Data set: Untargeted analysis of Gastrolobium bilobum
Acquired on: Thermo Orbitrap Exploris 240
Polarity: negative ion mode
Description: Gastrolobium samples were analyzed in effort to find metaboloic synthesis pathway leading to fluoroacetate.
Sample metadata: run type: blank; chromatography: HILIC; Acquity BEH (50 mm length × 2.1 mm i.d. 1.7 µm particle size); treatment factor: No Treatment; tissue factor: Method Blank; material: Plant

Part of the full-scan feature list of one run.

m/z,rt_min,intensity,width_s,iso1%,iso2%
128.960,2.13,6.2e4,13,-,-
247.960,2.13,7.1e4,18,-,-
265.951,2.13,5.8e4,12,-,-
79.018,2.13,4.4e4,3,-,-
104.035,2.13,3.8e4,1,-,-
223.909,2.13,3.4e4,4,-,-
308.916,2.13,2.7e4,3,-,-
191.056,2.14,1.7e5,12,-,-
357.878,2.14,3.2e4,2,-,-
203.074,2.14,2.9e4,2,-,-
230.970,2.14,4.4e4,10,-,-
135.042,2.14,3.8e4,6,-,-
190.888,2.14,2.7e4,2,-,-
199.034,2.14,5.5e4,1,-,-
553.830,2.14,4.0e4,5,-,-
408.823,2.14,3.3e4,1,-,-
276.034,2.14,5.8e4,8,-,-
174.002,2.14,3.8e4,13,-,-
436.879,2.14,3.4e4,6,-,-
88.004,2.14,3.2e4,5,-,-
231.939,2.15,3.2e4,3,-,-
194.906,2.15,2.9e4,2,-,-
385.939,2.15,3.1e4,1,-,-
343.894,2.15,3.6e4,1,-,-
262.976,2.15,3.1e4,1,-,-
236.759,2.15,2.8e4,2,-,-
80.002,2.15,5.5e4,2,-,-
410.864,2.15,5.4e4,12,-,-
161.046,2.15,4.3e4,11,-,-
401.926,2.15,3.5e4,3,-,-
452.850,2.15,3.0e4,2,-,-
182.978,2.15,7.4e4,3,-,-
190.842,2.15,4.4e4,7,-,-
310.931,2.16,5.8e4,13,-,-
84.991,2.16,3.1e4,2,-,-
271.166,2.16,3.0e4,2,-,-
402.885,2.16,3.0e4,2,-,-
68.996,2.16,7.9e4,3,-,-
275.906,2.16,2.8e4,1,-,-
102.957,2.16,9.0e4,14,-,-
119.947,2.16,6.0e4,9,-,-
378.918,2.16,5.8e4,8,-,-
100.905,2.16,4.4e4,4,-,-
160.038,2.16,3.9e4,8,-,-
232.944,2.16,3.4e4,4,-,-
184.984,2.16,3.0e4,3,-,-
446.906,2.16,2.9e4,3,-,-
225.062,2.17,5.9e4,1,-,-
411.881,2.17,4.7e4,5,-,-
157.012,2.17,3.4e4,2,-,-
387.115,2.18,6.5e4,1,-,-
404.104,2.18,3.3e4,1,-,-
227.056,2.18,6.0e4,4,-,-
342.877,2.18,3.6e4,2,-,-
194.906,2.18,3.2e4,2,-,-
234.872,2.18,2.8e4,1,-,-
182.978,2.18,7.6e4,1,-,-
168.989,2.18,4.0e4,5,-,-
101.981,2.19,3.6e4,4,-,-
104.954,2.19,3.2e4,7,-,-
452.850,2.19,2.9e4,1,-,-
100.905,2.19,6.0e4,2,-,-
540.821,2.19,4.6e4,8,-,-
163.025,2.19,4.4e4,14,-,-
203.074,2.19,3.1e4,6,-,-
147.019,2.19,2.9e4,1,-,-
199.007,2.19,2.9e4,1,-,-
194.989,2.20,4.2e4,2,-,-
254.926,2.20,2.9e4,2,-,-
96.970,2.20,2.6e4,2,-,-
265.951,2.20,4.2e4,3,-,-
383.881,2.20,3.8e4,4,-,-
68.996,2.21,9.2e4,2,-,-
182.978,2.21,7.8e4,1,-,-
142.982,2.21,4.7e4,8,-,-
598.853,2.21,2.9e4,1,-,-
227.060,2.21,5.4e4,2,-,-
193.072,2.21,2.8e4,1,-,-
386.860,2.21,4.4e4,2,-,-
231.939,2.21,3.3e4,2,-,-
100.905,2.21,3.8e4,1,-,-
236.759,2.22,3.0e4,1,-,-
120.032,2.22,1.7e5,4,-,-
146.035,2.22,5.5e4,3,-,-
202.072,2.22,4.3e4,1,-,-
112.015,2.22,3.7e4,4,-,-
84.991,2.22,3.2e4,1,-,-
436.878,2.22,2.9e4,1,-,-
223.909,2.22,2.7e4,2,-,-
82.029,2.22,2.7e4,1,-,-
262.976,2.22,3.3e4,3,-,-
147.019,2.22,2.8e4,1,-,-
476.832,2.22,2.6e4,1,-,-
398.887,2.23,4.7e4,5,-,-
233.930,2.23,3.1e4,2,-,-
160.038,2.23,2.7e4,4,-,-
328.904,2.23,1.7e5,10,-,-
68.996,2.23,8.1e4,1,-,-
320.887,2.23,3.4e4,3,-,-
271.166,2.23,3.3e4,2,-,-
100.934,2.24,3.7e4,2,-,-
230.970,2.24,3.0e4,1,-,-
324.908,2.24,2.9e4,2,-,-
242.944,2.24,7.3e4,12,-,-
100.905,2.24,5.0e4,1,-,-
532.867,2.24,3.3e4,2,-,-
396.891,2.24,1.1e5,9,-,-
227.054,2.24,5.9e4,2,-,-
135.043,2.25,3.7e4,7,-,-
68.996,2.25,9.4e4,1,-,-
540.822,2.25,4.3e4,2,-,-
332.869,2.25,4.3e4,2,-,-
231.924,2.25,3.1e4,6,-,-
189.858,2.25,3.7e4,2,-,-
285.909,2.25,2.8e4,1,-,-
164.957,2.25,6.0e4,5,-,-
256.921,2.25,2.6e4,1,-,-
100.905,2.26,5.5e4,1,-,-
419.854,2.26,3.1e4,3,-,-
240.081,2.26,2.9e4,1,-,-
229.009,2.26,4.6e4,3,-,-
79.018,2.26,4.6e4,8,-,-
232.944,2.26,4.3e4,4,-,-
238.870,2.26,2.8e4,3,-,-
223.909,2.26,2.7e4,1,-,-
464.879,2.26,5.9e4,6,-,-
68.996,2.27,6.6e4,1,-,-
306.919,2.27,4.3e4,1,-,-
410.865,2.27,4.7e4,4,-,-
190.888,2.27,3.2e4,3,-,-
400.909,2.27,3.0e4,1,-,-
88.004,2.27,3.0e4,1,-,-
121.039,2.27,2.8e4,2,-,-
209.919,2.27,2.7e4,2,-,-
231.939,2.28,2.9e4,1,-,-
320.887,2.28,3.2e4,1,-,-
386.860,2.28,2.7e4,2,-,-
142.982,2.28,2.7e4,2,-,-
229.009,2.29,4.5e4,1,-,-
544.819,2.29,3.6e4,2,-,-
144.943,2.29,3.1e4,2,-,-
120.032,2.29,1.8e5,3,-,-
177.092,2.29,3.4e4,3,-,-
160.038,2.29,3.4e4,1,-,-
233.930,2.29,3.5e4,2,-,-
68.996,2.30,1.0e5,2,-,-
327.906,2.30,3.4e4,2,-,-
411.881,2.30,2.8e4,2,-,-
100.905,2.30,6.6e4,3,-,-
119.947,2.31,4.2e4,1,-,-
183.000,2.31,9.2e4,1,-,-
101.981,2.31,4.0e4,5,-,-
342.877,2.31,3.7e4,7,-,-
343.894,2.31,3.0e4,1,-,-
231.939,2.31,2.7e4,1,-,-
160.842,2.32,8.1e4,5,-,-
398.887,2.32,4.5e4,3,-,-
144.894,2.32,4.4e4,5,-,-
231.924,2.32,3.3e4,1,-,-
174.865,2.32,3.3e4,1,-,-
386.841,2.32,1.3e5,5,-,-
182.978,2.32,8.3e4,4,-,-
187.861,2.32,8.1e4,4,-,-
189.858,2.32,5.6e4,4,-,-
445.850,2.32,3.8e4,1,-,-
112.015,2.32,3.6e4,5,-,-
234.872,2.32,3.2e4,2,-,-
162.893,2.32,3.0e4,2,-,-
408.823,2.32,5.3e4,6,-,-
392.895,2.32,3.5e4,1,-,-
194.989,2.32,3.3e4,3,-,-
100.905,2.32,5.7e4,2,-,-
229.009,2.32,4.6e4,4,-,-
363.876,2.32,3.0e4,2,-,-
472.834,2.33,9.9e4,4,-,-
82.972,2.33,5.3e4,15,-,-
126.881,2.33,5.2e4,5,-,-
191.932,2.33,4.6e4,8,-,-
388.874,2.33,3.6e4,5,-,-
110.934,2.33,3.2e4,3,-,-
93.021,2.33,1.5e5,1,-,-
128.878,2.33,4.3e4,5,-,-
68.996,2.33,9.9e4,4,-,-
540.821,2.33,6.0e4,3,-,-
332.869,2.33,3.6e4,1,-,-
237.871,2.33,3.2e4,7,-,-
210.898,2.33,3.0e4,1,-,-
96.970,2.34,5.1e4,7,-,-
376.812,2.34,4.2e4,4,-,-
164.836,2.34,4.1e4,4,-,-
88.004,2.34,2.7e4,1,-,-
474.834,2.34,1.1e5,4,-,-
100.905,2.34,5.4e4,2,-,-
256.921,2.34,3.6e4,1,-,-
162.839,2.34,8.8e4,4,-,-
248.887,2.34,6.6e4,7,-,-
227.060,2.34,5.1e4,1,-,-
144.943,2.34,4.3e4,2,-,-
160.038,2.34,3.4e4,4,-,-
404.846,2.34,6.7e4,4,-,-
542.822,2.34,5.5e4,7,-,-
112.999,2.34,4.6e4,4,-,-
178.815,2.34,3.2e4,2,-,-
326.830,2.35,6.5e4,2,-,-
320.887,2.35,3.7e4,4,-,-
236.759,2.35,3.5e4,1,-,-
138.907,2.35,3.4e4,3,-,-
174.865,2.35,3.4e4,1,-,-
153.900,2.35,3.2e4,2,-,-
363.876,2.35,3.1e4,2,-,-
203.074,2.35,2.8e4,1,-,-
172.868,2.35,1.9e5,4,-,-
330.899,2.35,7.2e4,3,-,-
178.904,2.35,3.8e4,1,-,-
197.890,2.35,2.1e5,3,-,-
168.989,2.35,3.3e4,3,-,-
476.833,2.35,7.4e4,5,-,-
163.929,2.35,4.6e4,2,-,-
135.042,2.35,4.0e4,1,-,-
121.039,2.35,3.6e4,2,-,-
262.912,2.36,9.8e4,4,-,-
229.937,2.36,8.8e4,3,-,-
233.936,2.36,4.0e4,1,-,-
199.007,2.36,3.3e4,5,-,-
134.035,2.36,2.9e4,1,-,-
164.896,2.36,2.8e4,2,-,-
362.875,2.36,1.1e5,6,-,-
390.871,2.36,5.8e4,15,-,-
160.893,2.36,4.3e4,2,-,-
186.888,2.36,3.7e4,1,-,-
277.877,2.36,3.0e4,2,-,-
100.905,2.36,9.0e4,1,-,-
322.887,2.36,5.2e4,5,-,-
231.939,2.36,4.4e4,4,-,-
357.850,2.36,1.2e5,1,-,-
227.055,2.36,6.4e4,5,-,-
129.936,2.36,4.1e4,4,-,-
334.823,2.36,3.6e4,1,-,-
102.934,2.37,2.3e5,1,-,-
490.785,2.37,2.1e5,1,-,-
410.842,2.37,1.3e5,2,-,-
335.891,2.37,1.1e5,2,-,-
486.789,2.37,1.1e5,2,-,-
239.903,2.37,9.0e4,2,-,-
207.931,2.37,6.5e4,2,-,-
257.914,2.37,5.2e4,1,-,-
163.914,2.37,5.1e4,2,-,-
558.773,2.37,4.8e4,1,-,-
165.929,2.37,4.6e4,2,-,-
311.169,2.37,3.9e4,4,-,-
198.922,2.37,3.9e4,1,-,-
488.789,2.37,2.1e5,1,-,-
344.851,2.37,2.0e5,1,-,-
209.919,2.37,1.7e5,2,-,-
408.847,2.37,1.7e5,2,-,-
285.909,2.37,1.5e5,2,-,-
492.782,2.37,1.4e5,1,-,-
130.940,2.37,1.4e5,1,-,-
150.934,2.37,1.1e5,1,-,-
190.888,2.37,1.0e5,3,-,-
359.845,2.37,8.5e4,2,-,-
150.916,2.37,6.6e4,1,-,-
202.073,2.37,6.3e4,2,-,-
332.827,2.37,5.7e4,2,-,-
638.716,2.37,5.1e4,1,-,-
156.895,2.37,4.3e4,3,-,-
135.042,2.37,3.6e4,1,-,-
231.924,2.37,3.5e4,3,-,-
296.870,2.37,3.1e4,1,-,-
196.922,2.37,1.0e5,2,-,-
104.929,2.37,9.2e4,2,-,-
100.905,2.37,8.0e4,1,-,-
392.837,2.37,6.9e4,3,-,-
556.777,2.37,6.0e4,1,-,-
233.930,2.37,6.0e4,3,-,-
187.889,2.37,5.5e4,6,-,-
159.894,2.37,5.5e4,4,-,-
102.902,2.37,4.4e4,4,-,-
412.839,2.37,4.4e4,2,-,-
145.931,2.37,4.3e4,1,-,-
390.840,2.37,9.9e4,2,-,-
275.880,2.37,6.6e4,3,-,-
189.889,2.37,3.8e4,2,-,-
190.843,2.37,3.8e4,12,-,-
260.916,2.38,2.2e5,5,-,-
182.978,2.38,8.8e4,3,-,-
328.830,2.38,7.8e4,3,-,-
330.829,2.38,6.7e4,2,-,-
351.867,2.38,6.3e4,2,-,-
478.830,2.38,6.0e4,2,-,-
325.862,2.38,4.7e4,1,-,-
225.897,2.38,7.9e4,3,-,-
226.909,2.38,6.1e4,2,-,-
193.927,2.38,5.8e4,2,-,-
341.858,2.38,5.2e4,1,-,-
229.874,2.38,4.0e4,2,-,-
256.955,2.38,2.9e4,1,-,-
388.842,2.38,1.3e5,4,23,-
211.915,2.38,5.9e4,2,-,-
355.849,2.38,5.0e4,3,-,-
325.184,2.38,3.1e4,3,-,-
186.888,2.38,3.2e4,1,-,-
544.820,2.38,3.0e4,1,-,-
328.904,2.39,1.7e5,2,-,-
202.073,2.39,4.5e4,1,-,-
149.937,2.39,3.2e4,1,-,-
159.887,2.39,1.2e5,14,-,-
68.996,2.39,7.7e4,1,-,-
227.060,2.39,6.5e4,1,-,-
484.790,2.39,4.7e4,6,-,-
406.847,2.39,1.2e5,3,-,-
474.834,2.39,9.1e4,5,-,-
82.972,2.39,5.3e4,7,-,-
234.872,2.39,2.9e4,1,-,-
100.905,2.39,8.0e4,1,-,-
135.042,2.39,4.0e4,4,-,-
134.035,2.39,3.5e4,1,-,-
96.970,2.40,2.9e4,1,-,-
366.984,2.40,2.8e4,2,-,-
229.009,2.40,5.3e4,2,-,-
96.020,2.40,3.9e4,6,-,-
191.056,2.40,3.7e4,1,-,-
203.074,2.40,3.6e4,4,-,-
240.081,2.40,2.9e4,1,-,-
398.887,2.40,4.6e4,4,-,-
79.018,2.40,3.7e4,4,-,-
102.949,2.41,8.9e4,7,-,-
121.039,2.41,3.1e4,2,-,-
325.907,2.41,3.1e4,1,-,-
234.762,2.41,1.4e5,6,-,-
230.766,2.41,1.2e5,5,-,-
367.906,2.41,4.0e4,3,-,-
233.936,2.41,2.9e4,1,-,-
210.884,2.41,6.8e4,4,-,-
146.962,2.41,3.6e4,1,-,-
311.169,2.41,3.2e4,2,-,-
82.029,2.42,3.5e4,4,-,-
178.815,2.42,3.4e4,4,-,-
248.961,2.42,1.2e5,4,-,-
473.836,2.42,3.2e4,1,-,-
227.057,2.42,7.4e4,3,-,-
387.843,2.43,3.2e4,2,-,-
129.976,2.43,2.2e5,5,-,-
193.927,2.43,5.8e4,1,-,-
161.046,2.43,4.7e4,4,-,-
384.861,2.43,2.7e4,3,-,-
232.764,2.43,1.9e5,6,-,-
247.960,2.43,6.9e4,4,-,-
316.948,2.43,6.2e4,4,-,-
212.882,2.43,5.6e4,7,-,-
191.056,2.43,2.9e4,2,-,-
410.865,2.43,3.1e4,2,-,-
96.970,2.44,3.8e4,1,-,-
378.918,2.44,3.6e4,3,-,-
310.931,2.44,4.5e4,5,-,-
91.013,2.44,4.2e4,2,-,-
339.858,2.44,3.2e4,4,-,-
101.981,2.44,3.0e4,2,-,-
282.885,2.44,2.9e4,1,-,-
197.963,2.44,2.2e5,5,-,-
138.860,2.44,1.2e5,5,-,-
189.932,2.45,1.8e5,4,-,-
236.759,2.45,6.5e4,4,-,-
325.906,2.45,4.8e4,2,-,-
112.015,2.45,3.6e4,5,-,-
164.929,2.45,3.1e4,1,-,-
196.894,2.45,2.9e4,1,-,-
257.919,2.45,1.0e5,2,-,-
145.942,2.45,6.3e4,3,-,-
155.874,2.45,9.4e4,6,-,-
385.845,2.45,7.2e4,2,-,-
403.849,2.45,3.4e4,2,-,-
64.946,2.45,3.2e4,3,-,-
100.905,2.45,1.1e5,3,-,-
242.944,2.45,8.6e4,5,-,-
462.878,2.45,4.9e4,4,-,-
325.833,2.45,4.2e4,4,-,-
239.903,2.45,3.2e4,1,-,-
157.872,2.46,6.8e4,7,-,-
226.801,2.46,5.2e4,6,-,-
456.861,2.46,4.9e4,3,-,-
335.862,2.46,1.4e5,3,-,-
228.979,2.46,6.8e4,1,-,-
387.842,2.46,5.7e4,2,-,-
210.898,2.46,3.9e4,1,-,-
472.834,2.46,2.0e5,4,-,-
388.874,2.46,9.3e4,3,-,-
540.821,2.46,6.7e4,3,-,-
482.789,2.46,6.3e4,2,-,-
384.846,2.46,5.3e4,2,-,-
79.018,2.46,3.7e4,3,-,-
182.999,2.46,1.2e5,3,-,-
68.996,2.46,1.0e5,4,-,-
349.867,2.46,6.3e4,5,-,-
229.009,2.46,5.8e4,3,-,-
466.816,2.46,4.2e4,2,-,-
342.877,2.46,3.8e4,4,-,-
256.921,2.46,3.5e4,2,-,-
484.790,2.46,3.5e4,2,-,-
147.942,2.46,3.1e4,1,-,-
